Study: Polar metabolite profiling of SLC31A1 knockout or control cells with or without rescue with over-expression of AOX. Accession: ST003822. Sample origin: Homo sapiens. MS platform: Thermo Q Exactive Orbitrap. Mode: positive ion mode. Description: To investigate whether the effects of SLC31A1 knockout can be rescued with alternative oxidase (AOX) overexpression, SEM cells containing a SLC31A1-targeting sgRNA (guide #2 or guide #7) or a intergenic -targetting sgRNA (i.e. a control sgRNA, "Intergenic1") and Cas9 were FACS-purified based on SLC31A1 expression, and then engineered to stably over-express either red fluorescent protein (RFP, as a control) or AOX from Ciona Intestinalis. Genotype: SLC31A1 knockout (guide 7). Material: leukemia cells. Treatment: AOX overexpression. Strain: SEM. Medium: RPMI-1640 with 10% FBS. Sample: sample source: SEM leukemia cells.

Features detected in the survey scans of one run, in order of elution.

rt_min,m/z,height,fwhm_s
11.42,323.046,1.2e5,11
11.42,315.068,1.1e5,15
11.42,124.042,9.3e4,15
11.42,274.042,9.0e4,15
11.42,197.024,8.1e4,15
11.42,156.991,7.9e4,12
11.42,460.079,7.8e4,12
11.42,286.056,5.6e4,18
11.42,207.062,5.6e4,49
11.42,270.003,5.5e4,11
11.42,354.103,5.1e4,34
11.42,185.106,4.4e4,80
11.42,153.999,3.6e4,6
11.42,375.002,3.5e4,8
11.42,382.135,3.1e4,20
11.42,310.113,3.1e4,9
11.45,236.052,3.9e5,14
11.45,465.034,1.6e5,15
11.45,618.071,1.4e5,26
11.45,254.063,1.2e5,14
11.45,238.039,1.0e5,12
11.45,82.014,9.5e4,14
11.45,200.041,8.2e4,14
11.45,196.026,7.6e4,12
11.45,194.031,6.0e4,12
11.45,228.976,4.6e4,8
11.45,193.009,3.8e4,17
11.45,459.113,3.8e4,18
11.45,331.066,3.6e4,34
11.47,190.119,1.9e5,47
11.47,706.366,9.5e4,51
11.47,618.196,9.4e4,38
11.47,255.010,6.1e4,21
11.47,141.052,5.0e4,17
11.47,486.127,5.0e4,23
11.47,289.067,3.9e4,11
11.47,113.071,3.2e4,26
11.47,184.100,3.1e4,28
11.47,202.072,2.8e4,9
11.50,428.084,1.5e5,20
11.50,706.080,1.2e5,26
11.50,705.937,9.2e4,55
11.50,199.109,8.3e4,81
11.50,823.762,6.4e4,20
11.50,410.073,6.1e4,38
11.50,117.114,5.8e4,23
11.50,988.514,3.5e4,14
11.50,290.270,3.4e4,32
11.52,823.594,5.8e4,41
11.52,557.127,5.3e4,12
11.52,388.049,5.0e4,17
11.52,427.087,4.7e4,23
11.52,510.146,3.1e4,37
11.55,203.151,3.0e5,18
11.55,180.087,2.0e5,75
11.55,376.087,1.5e5,20
11.55,248.077,1.5e5,17
11.55,359.060,1.3e5,47
11.55,590.090,1.1e5,14
11.55,220.094,8.6e4,14
11.55,540.103,5.6e4,9
11.55,467.115,5.1e4,66
11.55,475.084,4.1e4,29
11.55,259.093,3.7e4,14
11.55,515.102,3.2e4,14
11.55,453.088,2.7e4,15
11.57,490.141,9.4e4,37
11.57,404.118,5.2e4,17
11.57,207.110,4.8e4,18
11.57,603.142,3.8e4,15
11.57,572.145,3.6e4,37
11.60,454.097,3.0e5,12
11.60,613.157,1.9e5,18
11.60,495.097,8.1e4,17
11.60,333.057,2.9e4,8
11.62,449.091,1.1e5,61
11.62,349.076,9.8e4,116
11.62,355.066,4.1e4,55
11.62,616.160,4.0e4,12
11.62,246.109,4.0e4,31
11.62,274.057,2.7e4,9
11.65,411.113,2.4e5,24
11.65,409.098,2.4e5,58
11.65,245.077,1.2e5,15
11.65,343.066,7.1e4,20
11.65,184.105,5.7e4,26
11.65,630.149,3.5e4,15
11.65,641.147,3.2e4,6
11.65,514.122,3.0e4,11
11.68,263.088,2.7e5,15
11.68,249.072,1.5e5,12
11.68,340.123,1.5e5,12
11.68,617.946,1.2e5,35
11.68,455.103,1.1e5,67
11.68,277.056,9.5e4,18
11.68,445.097,7.3e4,61
11.68,332.975,5.1e4,21
11.68,215.082,4.7e4,12
11.68,142.939,4.0e4,8
11.68,444.380,3.8e4,47
